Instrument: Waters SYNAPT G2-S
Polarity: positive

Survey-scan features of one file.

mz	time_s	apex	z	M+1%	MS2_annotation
257.118	272	4.4e3	-	-
229.122	272	4.2e3	-	-
249.149	272	4.1e3	-	-
172.976	272	3.9e3	-	-
105.070	272	3.8e3	-	-
310.085	272	3.1e3	1	17
219.138	272	3.0e3	-	-
163.112	272	2.6e3	-	-
445.148	272	2.6e3	-	-
223.133	272	2.6e3	-	-
147.117	272	2.6e3	-	-
165.128	272	2.5e3	-	-
141.019	272	2.5e3	-	-
407.107	272	2.4e3	-	-
171.081	272	2.3e3	-	-
403.089	272	2.3e3	-	-
199.076	272	2.3e3	-	-
205.122	272	2.2e3	-	-
199.022	272	2.2e3	-	-
143.086	272	2.2e3	-	-
145.102	272	2.1e3	-	-
239.106	272	2.0e3	-	-
119.086	272	1.9e3	-	-
429.172	277	1.0e4	-	-
449.140	277	2.3e3	-	-
409.184	277	2.0e3	-	-
203.109	281	3.3e3	-	-
285.185	285	3.2e4	-	-	C19H25O2+
330.227	285	7.1e3	-	-
267.175	285	2.8e3	-	-
369.152	289	3.0e5	1	14	C16H26NaO8+
311.149	289	2.0e4	-	-
193.062	289	1.8e4	-	-
391.133	289	1.7e4	-	-
293.138	289	1.1e4	-	-
184.057	289	8.6e3	-	-
135.117	289	7.2e3	-	-
431.122	289	6.4e3	-	-
193.121	289	5.7e3	-	-
107.086	289	5.7e3	-	-
328.212	292	4.3e3	-	-
137.988	292	3.2e3	-	-
333.131	292	3.2e3	-	-
163.076	297	6.6e3	-	-
167.070	297	6.5e3	-	-	C9H11O3+
121.066	297	6.2e3	-	-
181.086	297	2.8e3	-	-
369.152	305	2.0e4	-	-
391.133	305	2.5e3	-	-
303.086	309	7.0e4	1	15
267.120	309	2.6e4	-	-
501.099	309	2.3e4	-	-
325.069	309	6.7e3	-	-
479.152	309	5.1e3	-	-
203.107	309	3.8e3	-	-
177.055	309	3.5e3	-	-
449.177	309	3.4e3	-	-
209.117	309	3.0e3	-	-
385.147	313	2.2e3	-	-
190.934	313	2.0e3	-	-
268.910	320	1.9e3	1	20
286.202	325	5.2e5	1	13
227.128	325	1.7e4	-	-
195.912	325	3.2e3	1	16
249.110	325	2.9e3	-	-
223.094	333	2.6e3	-	-
463.157	336	7.4e4	1	22
151.076	336	2.7e4	-	-
247.133	336	8.9e3	-	-
265.142	336	3.7e3	-	-
345.188	345	3.5e3	1	16
286.201	348	1.0e4	-	-
328.212	348	3.9e3	-	-
267.122	353	1.7e4	-	-
369.152	356	1.2e4	-	-
481.218	361	6.6e4	1	23
354.118	361	3.4e4	-	-
288.217	361	2.1e4	-	-
503.199	361	2.1e4	-	-
479.202	361	1.8e4	-	-
469.204	361	1.3e4	-	-
501.184	361	1.3e4	-	-
305.186	361	8.6e3	-	-
295.206	361	6.4e3	-	-
181.106	361	4.6e3	-	-
137.061	361	4.3e3	-	-
135.117	361	3.9e3	-	-
411.162	361	3.8e3	-	-
107.086	361	3.5e3	-	-
303.170	361	3.0e3	-	-
235.132	361	2.4e3	-	-
293.173	361	2.2e3	-	-
278.175	365	7.4e4	-	-
330.228	365	6.8e4	1	28
180.102	365	1.3e4	-	-	C10H14NO2+
463.157	365	1.1e4	-	-
372.238	365	6.8e3	-	-
435.198	365	6.1e3	-	-
151.076	365	5.3e3	-	-
247.132	365	2.9e3	-	-
201.164	365	2.2e3	-	-
308.186	369	3.7e5	1	16
253.144	369	3.7e4	-	-
314.223	369	3.3e4	-	-
249.112	369	2.7e4	-	-
275.126	369	1.5e4	-	-
123.118	369	7.6e3	-	-
147.081	369	6.5e3	-	-
455.186	369	5.6e3	-	-
247.094	369	4.4e3	-	-
165.091	369	3.9e3	-	-
385.147	369	3.6e3	-	-
310.201	373	9.8e5	1	16
145.065	373	4.3e4	-	-
251.127	373	2.8e4	1	16
273.110	373	1.2e4	-	-
332.184	373	1.1e4	-	-
313.217	373	1.0e4	-	-
115.055	373	9.9e3	-	-
163.076	373	7.3e3	-	-
507.258	373	5.1e3	-	-
121.102	373	5.1e3	-	-
285.184	373	5.1e3	-	-
291.118	373	4.9e3	-	-
117.070	373	4.8e3	-	-
282.112	373	4.2e3	-	-
489.248	373	4.2e3	-	-
131.086	373	4.2e3	-	-
349.237	373	3.6e3	-	-
119.086	373	3.0e3	-	-
581.235	373	2.6e3	-	-
587.243	373	2.3e3	-	-
105.070	373	2.2e3	-	-
277.177	373	1.9e3	-	-
300.217	377	4.4e5	1	16
457.204	377	3.6e4	-	-
237.110	377	6.3e3	-	-
322.199	377	4.7e3	-	-
149.096	377	4.7e3	-	-
133.101	377	4.5e3	-	-
281.172	377	4.5e3	-	-
151.112	377	4.3e3	-	-
297.222	377	3.5e3	-	-
161.096	377	3.4e3	-	-
318.211	377	2.5e3	-	-
255.211	377	2.3e3	-	-
409.146	377	2.2e3	-	-
187.148	377	2.1e3	-	-
347.222	381	3.0e4	1	23
329.211	381	1.8e4	-	-
549.266	381	4.4e3	-	-
535.250	381	4.0e3	-	-
299.200	381	3.2e3	-	-
317.211	381	3.0e3	-	-
288.160	381	2.8e3	-	-
365.121	385	2.4e4	-	-
358.258	385	2.2e4	-	-
271.206	385	1.2e4	-	-
253.195	385	1.2e4	-	-
505.239	385	1.1e4	-	-
412.284	385	7.1e3	-	-
465.248	385	5.3e3	-	-
233.117	385	4.7e3	-	-
189.090	385	3.9e3	-	-
172.976	385	2.2e3	-	-
199.021	390	9.4e3	-	-
453.172	390	6.6e3	-	-
479.201	390	5.2e3	-	-
533.235	390	3.4e3	-	-
237.148	390	3.1e3	-	-
191.106	390	3.1e3	-	-
351.141	390	2.4e3	-	-
277.141	390	2.2e3	-	-
279.157	390	2.0e3	-	-
367.136	393	3.6e4	1	17
287.200	393	2.7e4	-	-
353.157	393	1.1e4	-	-
344.243	393	1.1e4	-	-
274.144	393	1.0e4	1	18
413.177	393	9.2e3	-	-
430.294	393	5.9e3	-	-
389.118	393	5.5e3	-	-
180.102	393	5.2e3	-	-
435.198	393	4.8e3	-	-
269.191	393	3.5e3	-	-
477.186	393	3.3e3	-	-
453.207	393	3.2e3	-	-
293.137	393	2.9e3	-	-
300.157	398	1.2e5	-	-
302.232	398	7.2e4	-	-
135.117	398	6.3e3	-	-
173.079	398	3.2e3	-	-
135.081	398	3.1e3	-	-
451.193	402	8.6e3	-	-
439.193	402	2.2e3	-	-
147.117	402	2.1e3	-	-
275.163	402	2.0e3	-	-
314.232	405	1.4e5	1	17
356.243	405	2.8e4	1	21
295.151	405	1.7e4	-	-
